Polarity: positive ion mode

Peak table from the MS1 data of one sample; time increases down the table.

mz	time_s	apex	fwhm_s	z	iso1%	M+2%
589.510	976	3.8e1	3	-	-	-
633.561	976	3.7e1	12	-	-	-
515.825	976	3.6e1	4	-	-	-
586.480	976	3.0e1	3	-	-	-
532.452	976	2.9e1	2	-	-	-
141.000	976	2.8e1	10	-	-	-
584.570	976	2.6e1	3	-	-	-
494.433	976	2.3e1	6	-	-	-
566.522	977	8.4e1	10	-	-	-
616.535	977	5.8e1	9	-	-	-
628.538	977	4.3e1	13	-	-	-
146.982	977	3.6e1	19	-	-	-
498.466	977	3.4e1	3	-	-	-
546.468	977	3.2e1	10	-	-	-
103.961	977	2.6e1	23	-	-	-
607.549	977	5.6e1	8	-	-	-
663.607	977	3.8e1	4	-	-	-
603.514	977	3.6e1	5	-	-	-
718.646	977	3.1e1	4	-	-	-
496.298	978	7.3e1	4	-	-	-
609.572	978	4.8e1	8	-	-	-
522.467	978	4.7e1	18	-	-	-
970.587	978	3.5e1	3	-	-	-
496.464	978	3.2e1	4	-	-	-
712.619	978	2.0e1	4	-	-	-
703.640	978	1.5e1	4	-	-	-
602.517	978	5.2e1	5	-	-	-
661.584	978	3.3e1	11	-	-	-
553.510	978	3.3e1	3	-	-	-
621.567	979	4.6e1	6	-	-	-
642.531	979	3.8e1	4	-	-	-
720.683	979	2.8e1	4	-	-	-
528.511	979	2.1e1	5	-	-	-
699.606	979	2.0e1	4	-	-	-
144.984	979	7.3e1	30	-	-	-
524.478	979	5.1e1	6	-	-	-
579.522	979	5.0e1	9	-	-	-
607.246	979	5.0e1	3	-	-	-
593.538	979	4.9e1	5	-	-	-
702.631	979	3.7e1	9	-	-	-
184.986	979	3.5e1	14	-	-	-
273.159	979	3.4e1	9	-	-	-
670.576	979	3.3e1	6	-	-	-
645.556	979	3.2e1	4	-	-	-
684.562	979	2.6e1	4	-	-	-
698.610	979	2.3e1	8	-	-	-
521.450	979	1.8e1	2	-	-	-
925.561	980	7.4e1	3	1	52	-
596.567	980	7.1e1	15	-	-	-
474.287	980	5.2e1	4	-	-	-
619.550	980	4.6e1	8	-	-	-
549.471	980	3.4e1	10	-	-	-
158.963	980	2.8e1	9	-	-	-
525.492	980	2.3e1	11	-	-	-
504.425	980	2.1e1	4	-	-	-
655.510	980	1.8e1	5	-	-	-
581.539	980	5.1e1	4	-	-	-
602.527	980	5.0e1	5	-	-	-
609.562	980	5.0e1	11	-	-	-
616.522	980	4.9e1	5	-	-	-
678.643	980	4.3e1	4	-	-	-
413.243	980	3.4e1	12	-	-	-
539.490	980	2.8e1	5	-	-	-
673.580	980	2.4e1	10	-	-	-
102.091	980	2.1e1	8	-	-	-
484.461	980	2.0e1	8	-	-	-
492.421	980	1.7e1	3	-	-	-
578.528	981	7.9e1	10	-	-	-
650.600	981	7.7e1	10	-	-	-
550.495	981	6.8e1	6	-	-	-
674.605	981	4.7e1	5	-	-	-
598.563	981	4.0e1	4	-	-	-
508.456	981	3.2e1	5	-	-	-
575.490	981	2.9e1	18	-	-	-
718.652	981	2.8e1	4	-	-	-
623.580	981	4.9e1	13	-	-	-
527.504	981	1.8e1	9	-	-	-
671.573	981	1.7e1	5	-	-	-
562.496	982	5.9e1	34	-	-	-
700.626	982	2.9e1	5	-	-	-
498.477	982	2.7e1	3	-	-	-
728.670	982	2.1e1	5	-	-	-
482.429	982	1.9e1	6	-	-	-
552.510	982	7.1e1	29	-	-	-
644.559	982	5.1e1	14	-	-	-
656.560	982	4.2e1	6	-	-	-
534.465	982	3.8e1	5	-	-	-
452.276	982	3.3e1	3	-	-	-
563.492	982	3.0e1	4	-	-	-
542.528	982	2.7e1	5	-	-	-
129.990	982	2.3e1	14	-	-	-
731.650	982	1.7e1	6	-	-	-
486.477	982	1.4e1	5	-	-	-
604.528	983	7.3e1	4	-	-	-
622.578	983	7.1e1	10	-	-	-
624.589	983	5.9e1	7	-	-	-
536.489	983	4.2e1	7	-	-	-
560.485	983	3.8e1	9	-	-	-
589.502	983	3.7e1	14	-	-	-
136.024	983	1.6e1	2	-	-	-
186.979	983	1.5e1	5	-	-	-
678.619	983	4.8e1	3	-	-	-
588.504	983	4.7e1	15	-	-	-
640.165	983	4.5e1	12	-	-	-
625.609	983	2.8e1	8	-	-	-
215.119	983	2.6e1	12	-	-	-
724.636	983	2.2e1	6	-	-	-
832.573	984	4.4e1	4	-	-	-
672.593	984	4.2e1	14	-	-	-
649.594	984	4.0e1	4	-	-	-
651.618	984	3.7e1	5	-	-	-
553.511	984	3.6e1	4	-	-	-
441.288	984	3.6e1	4	-	-	-
140.995	984	1.8e1	7	-	-	-
631.073	984	1.5e1	4	-	-	-
582.556	984	6.7e1	4	-	-	-
581.530	984	5.1e1	4	-	-	-
730.669	984	3.0e1	11	-	-	-
603.528	984	2.9e1	4	-	-	-
555.526	984	1.9e1	3	-	-	-
550.492	985	6.0e1	6	-	-	-
607.556	985	5.2e1	6	-	-	-
540.512	985	5.1e1	15	-	-	-
548.488	985	4.5e1	6	-	-	-
336.314	985	3.6e1	7	-	-	-
498.459	985	3.0e1	6	-	-	-
615.521	985	3.0e1	10	-	-	-
663.590	985	2.9e1	4	-	-	-
506.432	985	1.9e1	4	-	-	-
604.537	985	8.0e1	34	-	-	-
788.551	985	6.1e1	4	1	63	-
616.108	985	5.4e1	6	-	-	-
567.516	985	4.5e1	3	-	-	-
712.596	985	2.2e1	4	-	-	-
533.435	985	2.2e1	4	-	-	-
593.113	985	1.8e1	4	-	-	-
100.510	985	1.7e1	7	-	-	-
595.552	986	5.7e1	20	-	-	-
650.612	986	5.6e1	7	-	-	-
524.485	986	5.1e1	17	-	-	-
633.566	986	4.4e1	7	-	-	-
680.632	986	4.0e1	6	-	-	-
700.612	986	3.8e1	3	-	-	-
690.632	986	3.5e1	5	-	-	-
671.584	986	2.0e1	3	-	-	-
615.102	986	8.1e1	7	-	-	-
625.152	986	7.1e1	6	-	-	-
610.572	986	6.3e1	6	-	-	-
624.595	986	5.2e1	3	-	-	-
579.520	986	4.7e1	8	-	-	-
229.136	986	3.3e1	12	-	-	-
561.474	986	2.7e1	6	-	-	-
718.660	986	2.0e1	4	-	-	-
634.585	987	6.8e1	5	-	-	-
626.155	987	5.3e1	6	-	-	-
494.433	987	2.2e1	4	-	-	-
664.605	987	5.6e1	4	-	-	-
146.986	987	4.1e1	3	-	-	-
617.532	987	3.5e1	6	-	-	-
226.945	987	3.3e1	16	-	-	-
744.530	988	8.0e1	3	-	-	-
632.564	988	7.4e1	25	-	-	-
591.533	988	3.8e1	3	-	-	-
520.444	988	2.7e1	6	-	-	-
573.468	988	2.7e1	4	-	-	-
182.190	988	2.5e1	15	-	-	-
506.445	988	2.5e1	6	-	-	-
558.456	988	1.9e1	2	-	-	-
487.334	988	1.9e1	6	-	-	-
649.579	988	4.2e1	4	-	-	-
563.485	988	3.4e1	7	-	-	-
569.542	988	3.1e1	4	-	-	-
625.604	988	3.0e1	4	-	-	-
626.512	988	1.9e1	3	-	-	-
580.546	989	7.6e1	7	-	-	-
634.573	989	7.0e1	5	-	-	-
814.451	989	5.9e1	3	-	-	-
609.565	989	5.1e1	9	-	-	-
597.574	989	3.5e1	5	-	-	-
500.487	989	1.6e1	9	-	-	-
582.548	989	7.1e1	4	-	-	-
602.517	989	5.6e1	7	-	-	-
510.469	989	3.2e1	8	-	-	-
544.447	989	1.8e1	5	-	-	-
480.419	989	1.5e1	5	-	-	-
538.501	990	6.2e1	8	-	-	-
630.556	990	5.5e1	5	-	-	-
616.520	990	4.9e1	5	-	-	-
441.281	990	3.6e1	5	-	-	-
103.964	990	2.5e1	10	-	-	-
304.964	990	1.9e1	4	-	-	-
592.542	990	7.6e1	7	-	-	-
593.537	990	5.5e1	18	-	-	-
338.328	990	3.3e1	23	-	-	-
535.468	990	3.3e1	12	-	-	-
691.637	990	2.3e1	6	-	-	-
624.602	991	5.8e1	4	-	-	-
674.595	991	4.5e1	5	-	-	-
560.476	991	3.3e1	4	-	-	-
532.457	991	2.8e1	7	-	-	-
